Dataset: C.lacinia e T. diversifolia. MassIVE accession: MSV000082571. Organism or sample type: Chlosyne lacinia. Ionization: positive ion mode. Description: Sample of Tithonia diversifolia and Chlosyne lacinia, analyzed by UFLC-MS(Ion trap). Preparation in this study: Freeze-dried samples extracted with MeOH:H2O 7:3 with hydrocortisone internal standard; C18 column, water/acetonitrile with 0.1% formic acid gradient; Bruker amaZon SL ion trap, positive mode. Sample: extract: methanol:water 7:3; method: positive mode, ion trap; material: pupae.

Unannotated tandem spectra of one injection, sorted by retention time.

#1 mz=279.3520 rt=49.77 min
| m/z | rel. int. |
|---|---|
| 149.1357 | 75 |
| 152.9921 | 3 |
| 201.0988 | 16 |
| 205.1368 | 48 |
| 216.1795 | 2 |
| 219.1052 | 100 |
| 219.9289 | 2 |
| 223.0855 | 2 |
| 243.1454 | 9 |
| 250.9920 | 3 |
| 261.1099 | 5 |

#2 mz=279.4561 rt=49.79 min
| m/z | rel. int. |
|---|---|
| 149.1424 | 92 |
| 197.1481 | 2 |
| 201.1045 | 25 |
| 204.9925 | 20 |
| 205.2212 | 7 |
| 207.1482 | 5 |
| 219.1168 | 100 |
| 223.1670 | 3 |
| 233.2038 | 5 |

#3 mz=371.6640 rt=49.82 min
| m/z | rel. int. |
|---|---|
| 147.1822 | 100 |
| 240.8224 | 4 |
| 241.2612 | 43 |
| 253.1172 | 3 |
| 259.2249 | 66 |
| 265.0541 | 2 |
| 283.2419 | 3 |
| 286.0233 | 3 |
| 334.9825 | 4 |
| 351.4298 | 6 |
| 352.9914 | 3 |
| 355.1257 | 12 |
| 356.0748 | 9 |
| 364.0544 | 2 |

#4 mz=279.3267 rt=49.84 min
| m/z | rel. int. |
|---|---|
| 149.1361 | 91 |
| 165.1481 | 7 |
| 167.1479 | 3 |
| 201.2074 | 5 |
| 205.1481 | 19 |
| 217.1483 | 5 |
| 219.1527 | 100 |
| 250.9293 | 6 |
| 261.1572 | 5 |
| 263.1482 | 4 |
| 276.9298 | 3 |

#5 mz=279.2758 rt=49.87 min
| m/z | rel. int. |
|---|---|
| 149.1283 | 86 |
| 187.1319 | 13 |
| 191.0853 | 3 |
| 201.0782 | 20 |
| 205.1547 | 32 |
| 215.1793 | 3 |
| 219.1616 | 100 |
| 219.9918 | 4 |
| 269.0857 | 9 |

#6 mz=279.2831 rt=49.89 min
| m/z | rel. int. |
|---|---|
| 149.1117 | 96 |
| 191.1479 | 4 |
| 201.1481 | 18 |
| 205.1699 | 40 |
| 219.0932 | 100 |
| 220.2107 | 4 |
| 221.1870 | 3 |
| 223.1929 | 10 |
| 261.2733 | 11 |

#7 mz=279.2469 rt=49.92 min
| m/z | rel. int. |
|---|---|
| 149.1293 | 100 |
| 175.0858 | 4 |
| 187.2108 | 4 |
| 191.1500 | 5 |
| 201.1199 | 15 |
| 205.0839 | 50 |
| 215.1481 | 2 |
| 219.1317 | 91 |
| 223.0877 | 3 |
| 236.2733 | 5 |
| 261.1218 | 2 |
| 263.1169 | 2 |

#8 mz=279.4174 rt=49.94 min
| m/z | rel. int. |
|---|---|
| 149.1128 | 83 |
| 161.1169 | 3 |
| 167.1193 | 3 |
| 173.1173 | 3 |
| 187.1946 | 9 |
| 201.0514 | 12 |
| 205.1304 | 41 |
| 206.9604 | 3 |
| 219.1361 | 100 |
| 237.9609 | 3 |
| 250.8682 | 5 |

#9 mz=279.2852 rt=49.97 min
| m/z | rel. int. |
|---|---|
| 149.1276 | 94 |
| 171.0544 | 2 |
| 201.0963 | 27 |
| 205.0922 | 27 |
| 205.2153 | 4 |
| 219.1484 | 100 |
| 232.2733 | 3 |
| 243.1968 | 8 |
| 255.9295 | 3 |
| 261.2347 | 2 |
| 274.0232 | 4 |

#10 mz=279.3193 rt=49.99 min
| m/z | rel. int. |
|---|---|
| 149.1335 | 69 |
| 171.9291 | 2 |
| 187.1794 | 2 |
| 201.1826 | 8 |
| 205.1254 | 48 |
| 219.1154 | 100 |
| 222.7734 | 3 |
| 237.2418 | 2 |
| 255.9605 | 3 |
| 261.1262 | 5 |

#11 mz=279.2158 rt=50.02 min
| m/z | rel. int. |
|---|---|
| 149.1147 | 100 |
| 167.1483 | 2 |
| 191.1265 | 2 |
| 201.0988 | 17 |
| 205.1865 | 40 |
| 215.2122 | 7 |
| 219.1474 | 73 |
| 223.1577 | 2 |
| 233.0554 | 3 |
| 237.1797 | 2 |
| 250.0852 | 2 |

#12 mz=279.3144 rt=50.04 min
| m/z | rel. int. |
|---|---|
| 149.1188 | 85 |
| 191.1393 | 3 |
| 201.1197 | 23 |
| 205.1216 | 26 |
| 219.1419 | 100 |
| 250.9235 | 4 |

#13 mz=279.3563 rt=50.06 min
| m/z | rel. int. |
|---|---|
| 149.1119 | 48 |
| 191.0717 | 3 |
| 197.1481 | 2 |
| 201.1807 | 7 |
| 205.1291 | 55 |
| 215.1166 | 2 |
| 219.1198 | 100 |
| 221.0860 | 3 |
| 223.2106 | 2 |
| 237.7417 | 3 |
| 261.1484 | 8 |

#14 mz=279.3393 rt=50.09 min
| m/z | rel. int. |
|---|---|
| 149.1056 | 90 |
| 166.0543 | 5 |
| 201.0999 | 10 |
| 205.0860 | 34 |
| 219.1245 | 100 |
| 223.2122 | 6 |
| 238.0856 | 3 |
| 255.8044 | 4 |
| 265.2731 | 6 |

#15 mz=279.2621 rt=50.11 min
| m/z | rel. int. |
|---|---|
| 128.1461 | 3 |
| 149.1107 | 100 |
| 201.0993 | 10 |
| 204.7784 | 2 |
| 205.1369 | 26 |
| 219.1310 | 100 |
| 223.1485 | 6 |
| 237.2418 | 2 |
| 261.9609 | 3 |

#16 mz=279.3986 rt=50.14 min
| m/z | rel. int. |
|---|---|
| 149.1349 | 78 |
| 167.1168 | 5 |
| 187.0544 | 3 |
| 201.1386 | 13 |
| 205.1297 | 31 |
| 219.1535 | 100 |
| 220.0233 | 3 |
| 223.1210 | 8 |
| 237.1483 | 3 |
| 243.1926 | 2 |
| 255.9778 | 4 |
| 261.1483 | 3 |
| 276.0544 | 3 |

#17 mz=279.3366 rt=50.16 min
| m/z | rel. int. |
|---|---|
| 149.1151 | 100 |
| 167.1171 | 3 |
| 173.0544 | 5 |
| 199.0545 | 3 |
| 201.1513 | 16 |
| 205.1401 | 51 |
| 215.2416 | 2 |
| 219.1303 | 87 |
| 237.2106 | 2 |
| 237.9609 | 2 |
| 243.1762 | 4 |
| 261.2734 | 4 |

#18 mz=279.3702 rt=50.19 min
| m/z | rel. int. |
|---|---|
| 149.1284 | 73 |
| 201.1522 | 20 |
| 205.1270 | 37 |
| 219.0942 | 100 |
| 243.2106 | 5 |
| 255.8673 | 2 |
| 263.2106 | 3 |

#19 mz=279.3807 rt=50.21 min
| m/z | rel. int. |
|---|---|
| 149.1090 | 100 |
| 173.1795 | 4 |
| 201.1300 | 17 |
| 205.1032 | 54 |
| 219.1169 | 57 |
| 219.2600 | 4 |
| 261.0544 | 4 |
| 261.3098 | 4 |
| 271.1176 | 3 |

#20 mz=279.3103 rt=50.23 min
| m/z | rel. int. |
|---|---|
| 149.1228 | 72 |
| 167.1486 | 2 |
| 201.2265 | 11 |
| 205.0949 | 32 |
| 215.1169 | 4 |
| 219.1262 | 100 |
| 223.0729 | 4 |
| 261.1784 | 6 |

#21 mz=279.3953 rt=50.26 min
| m/z | rel. int. |
|---|---|
| 149.0946 | 84 |
| 201.1142 | 13 |
| 204.7999 | 8 |
| 205.1251 | 22 |
| 219.1062 | 100 |
| 223.2160 | 16 |
| 233.2107 | 3 |
| 237.1487 | 4 |
| 250.9296 | 3 |
| 255.9834 | 2 |
| 261.1708 | 4 |

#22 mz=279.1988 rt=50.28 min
| m/z | rel. int. |
|---|---|
| 149.1007 | 100 |
| 201.0825 | 12 |
| 205.1199 | 44 |
| 219.1411 | 57 |
| 223.0722 | 5 |
| 251.0243 | 3 |
| 261.1482 | 4 |

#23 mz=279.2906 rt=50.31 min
| m/z | rel. int. |
|---|---|
| 149.1233 | 62 |
| 171.2106 | 4 |
| 173.1971 | 2 |
| 201.1965 | 12 |
| 205.1270 | 38 |
| 219.1135 | 100 |
| 223.2662 | 5 |
| 256.2158 | 5 |

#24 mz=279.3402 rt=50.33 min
| m/z | rel. int. |
|---|---|
| 149.1120 | 100 |
| 167.1377 | 3 |
| 183.1484 | 3 |
| 201.1118 | 12 |
| 205.1432 | 40 |
| 219.1053 | 76 |
| 223.1464 | 11 |
| 233.2732 | 4 |

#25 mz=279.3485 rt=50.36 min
| m/z | rel. int. |
|---|---|
| 149.1130 | 99 |
| 191.2417 | 3 |
| 201.1262 | 18 |
| 205.1414 | 51 |
| 219.1410 | 100 |
| 221.0782 | 3 |
| 223.1483 | 2 |
| 233.2604 | 8 |
| 254.9921 | 3 |

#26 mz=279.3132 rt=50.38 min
| m/z | rel. int. |
|---|---|
| 131.1481 | 3 |
| 137.1481 | 3 |
| 149.1007 | 88 |
| 173.1170 | 5 |
| 201.0925 | 12 |
| 205.1284 | 39 |
| 215.1185 | 3 |
| 219.1359 | 100 |
| 222.1171 | 4 |
| 237.1795 | 4 |
| 238.0029 | 3 |
| 243.2390 | 6 |
| 250.9918 | 4 |
| 261.1209 | 7 |

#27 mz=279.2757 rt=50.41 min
| m/z | rel. int. |
|---|---|
| 149.1142 | 84 |
| 173.1167 | 2 |
| 189.1483 | 2 |
| 191.1563 | 5 |
| 199.0544 | 3 |
| 201.1745 | 8 |
| 205.1322 | 47 |
| 219.1292 | 100 |
| 223.2842 | 5 |
| 243.3044 | 3 |
| 261.2523 | 2 |
| 273.9610 | 2 |

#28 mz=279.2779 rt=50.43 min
| m/z | rel. int. |
|---|---|
| 149.1174 | 100 |
| 201.1239 | 18 |
| 203.1486 | 2 |
| 204.8593 | 10 |
| 205.1192 | 39 |
| 219.1072 | 80 |
| 221.2100 | 3 |
| 243.1169 | 5 |
| 251.0543 | 3 |

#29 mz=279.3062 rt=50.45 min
| m/z | rel. int. |
|---|---|
| 149.1316 | 100 |
| 163.2107 | 2 |
| 173.1483 | 2 |
| 182.0547 | 3 |
| 190.0238 | 4 |
| 197.1794 | 3 |
| 201.0844 | 28 |
| 205.1505 | 56 |
| 219.1140 | 62 |
| 223.2421 | 2 |
| 233.1482 | 4 |
| 242.2106 | 3 |
| 261.0824 | 3 |

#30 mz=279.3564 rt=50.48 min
| m/z | rel. int. |
|---|---|
| 143.0544 | 2 |
| 149.1257 | 100 |
| 197.0233 | 2 |
| 201.0148 | 5 |
| 205.1152 | 44 |
| 219.1564 | 90 |
| 220.0857 | 3 |
| 223.2639 | 2 |
| 251.0233 | 5 |
| 261.1204 | 6 |
| 273.9294 | 2 |
